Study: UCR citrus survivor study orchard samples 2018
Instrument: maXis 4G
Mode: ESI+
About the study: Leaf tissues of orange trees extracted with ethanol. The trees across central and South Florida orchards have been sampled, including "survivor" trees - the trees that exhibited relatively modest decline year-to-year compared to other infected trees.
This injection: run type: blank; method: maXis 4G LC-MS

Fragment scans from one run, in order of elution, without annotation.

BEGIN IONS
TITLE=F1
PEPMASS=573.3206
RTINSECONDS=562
81.0302 21
125.0574 17
163.1491 8
243.1707 35
295.1613 9
331.0077 9
345.2389 100
346.2464 21
349.1412 41
350.1396 7
END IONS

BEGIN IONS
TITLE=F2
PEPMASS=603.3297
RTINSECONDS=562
81.0302 26
125.0572 22
163.1435 7
183.1052 11
243.1713 37
281.0834 31
282.0830 7
345.2422 100
346.2452 33
349.1410 70
END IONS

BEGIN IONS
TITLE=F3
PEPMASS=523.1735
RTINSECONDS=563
163.1492 7
257.0676 5
265.0849 100
266.0855 10
267.0992 12
281.0780 27
297.0556 5
299.0955 9
338.1890 5
387.1152 5
END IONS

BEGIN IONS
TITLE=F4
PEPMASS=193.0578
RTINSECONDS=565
129.0707 26
147.0997 24
152.0289 38
170.0392 100
176.1318 24
178.0671 26
179.0477 19
183.0825 22
184.0516 22
184.2085 19
END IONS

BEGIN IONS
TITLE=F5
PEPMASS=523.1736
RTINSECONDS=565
223.0577 10
265.0830 100
266.0898 20
267.1032 23
281.0792 62
282.0818 21
283.0885 16
298.0969 11
299.0879 12
521.3694 12
END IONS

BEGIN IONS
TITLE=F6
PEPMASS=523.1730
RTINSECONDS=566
259.0853 17
261.1843 11
265.0843 100
266.0936 17
267.1021 30
268.0921 11
281.0792 66
299.0860 24
335.1901 14
362.0643 11
END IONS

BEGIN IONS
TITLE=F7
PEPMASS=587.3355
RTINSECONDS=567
125.0585 20
183.1002 10
243.1695 16
244.1711 19
265.0835 33
266.0773 13
303.0493 8
345.2398 100
346.2505 25
349.1370 16
END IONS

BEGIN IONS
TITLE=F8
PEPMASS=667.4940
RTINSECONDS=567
79.0611 9
237.1102 10
243.1693 29
244.0945 9
331.2147 8
345.2415 100
346.2530 17
349.1447 87
406.1318 8
444.1968 9
END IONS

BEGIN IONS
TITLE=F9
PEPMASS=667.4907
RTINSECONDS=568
81.0307 15
125.0571 12
163.1531 12
183.0959 14
243.1655 19
244.1780 18
345.2426 100
346.2414 11
349.1392 34
627.2110 12
END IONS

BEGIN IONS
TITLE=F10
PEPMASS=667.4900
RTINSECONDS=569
81.0309 14
123.1179 10
125.0575 13
243.1724 33
258.0431 10
331.2428 12
345.2407 100
346.2418 15
349.1521 26
539.5225 14
END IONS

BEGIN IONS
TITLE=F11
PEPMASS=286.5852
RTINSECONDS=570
86.9979 16
168.0546 15
220.0610 15
229.0894 100
231.8669 15
244.0888 15
245.0551 15
275.0745 51
280.9254 16
285.0461 29
END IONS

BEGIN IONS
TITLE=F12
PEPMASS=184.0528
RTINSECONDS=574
125.0248 49
125.0681 50
128.0298 55
128.9608 57
141.9848 48
160.0336 45
161.0365 90
170.0401 49
172.0346 48
182.0507 100
END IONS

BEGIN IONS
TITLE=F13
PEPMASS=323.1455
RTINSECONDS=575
241.0483 24
259.0932 18
281.0792 100
282.0829 17
290.0793 29
297.1122 19
299.0799 20
300.0916 18
321.2366 18
323.1462 25
END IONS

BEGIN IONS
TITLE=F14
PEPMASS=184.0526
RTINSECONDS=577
81.0697 32
114.9578 55
117.9786 33
159.9746 34
160.0528 33
161.0338 65
161.9708 100
170.0407 69
175.0310 32
182.0517 41
END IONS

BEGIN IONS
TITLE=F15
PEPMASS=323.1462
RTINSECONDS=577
217.0513 19
227.0742 34
239.0693 66
241.0439 22
271.0905 47
281.0765 100
282.0825 48
297.1133 32
299.0941 20
321.1418 21
END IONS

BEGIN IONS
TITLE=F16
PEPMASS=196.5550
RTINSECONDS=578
143.0256 8
152.0323 55
155.0859 8
161.0357 38
170.0412 100
171.0789 9
173.0478 7
179.0437 22
182.0518 9
193.0563 25
END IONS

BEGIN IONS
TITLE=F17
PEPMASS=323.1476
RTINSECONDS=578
160.0369 14
171.0454 17
185.0968 21
213.0554 24
239.0694 31
271.1053 15
281.0804 100
297.1142 30
299.0857 23
321.2447 17
END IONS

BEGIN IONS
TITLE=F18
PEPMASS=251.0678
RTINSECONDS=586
123.0404 8
127.0071 9
128.9872 8
139.1170 12
141.0649 8
151.0725 11
195.0648 12
203.0625 10
244.8779 8
251.0708 100
END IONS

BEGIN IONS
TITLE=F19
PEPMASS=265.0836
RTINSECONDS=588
170.0410 18
178.9937 17
194.1305 13
200.0586 32
203.1336 15
213.1401 20
218.0741 20
221.1536 16
245.1231 13
265.0809 100
END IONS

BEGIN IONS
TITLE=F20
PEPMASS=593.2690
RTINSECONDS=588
333.1099 16
349.1391 68
350.1427 18
351.1420 11
371.1040 13
433.2434 11
492.2539 11
533.2566 11
591.2535 15
593.2734 100
END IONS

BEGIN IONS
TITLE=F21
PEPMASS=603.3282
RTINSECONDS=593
81.0326 14
125.0560 23
183.0990 13
228.0773 13
243.1731 21
281.0803 17
345.2399 100
346.2469 14
349.1426 58
350.1483 11
END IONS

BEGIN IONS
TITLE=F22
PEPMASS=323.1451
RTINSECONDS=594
183.0784 17
212.0727 14
225.0916 17
229.0501 19
253.0890 27
255.0639 18
259.0999 24
281.0779 100
282.0851 15
323.1406 43
END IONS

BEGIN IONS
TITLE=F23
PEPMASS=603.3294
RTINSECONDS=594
81.0320 51
125.0556 18
243.1722 23
244.1893 12
281.0817 14
345.2422 100
346.2448 19
349.1423 99
350.1396 14
491.1528 18
END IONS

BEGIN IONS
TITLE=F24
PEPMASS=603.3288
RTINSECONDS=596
109.1004 20
125.0557 27
215.0807 16
243.1665 17
331.2153 21
345.2411 56
349.1432 100
350.1349 17
434.1631 16
601.3619 17
END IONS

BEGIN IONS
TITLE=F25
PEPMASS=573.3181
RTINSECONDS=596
81.0303 31
125.0597 20
183.1005 10
243.1699 26
244.1746 7
327.1575 7
345.2420 100
346.2441 27
349.1446 49
570.5303 10
END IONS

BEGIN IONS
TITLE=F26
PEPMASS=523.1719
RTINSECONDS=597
135.9742 11
163.1484 11
265.0852 100
271.9245 10
281.0829 57
283.1111 14
299.0909 14
345.2426 16
349.0736 12
462.3532 13
END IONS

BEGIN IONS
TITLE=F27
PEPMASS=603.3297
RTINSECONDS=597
123.0378 14
125.0554 21
152.0316 15
243.1793 19
272.7230 20
345.2406 100
346.2607 15
349.1432 69
541.2731 20
601.4971 16
END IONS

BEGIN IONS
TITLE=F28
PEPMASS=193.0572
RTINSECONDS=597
135.0434 84
138.0900 31
141.0710 31
152.0288 48
157.0611 58
160.9983 38
161.0374 98
169.0690 25
170.0422 100
189.0549 29
END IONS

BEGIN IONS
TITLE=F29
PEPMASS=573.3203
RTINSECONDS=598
81.0320 23
125.0552 29
220.0888 9
243.1746 46
244.1779 26
301.2159 9
337.1143 10
345.2419 100
346.2433 11
349.1430 55
END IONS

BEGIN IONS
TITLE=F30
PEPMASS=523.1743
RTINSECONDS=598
141.0980 9
242.0928 9
265.0867 100
267.0992 14
281.0725 12
297.2736 9
299.0894 9
318.0281 9
323.1601 8
521.2960 12
END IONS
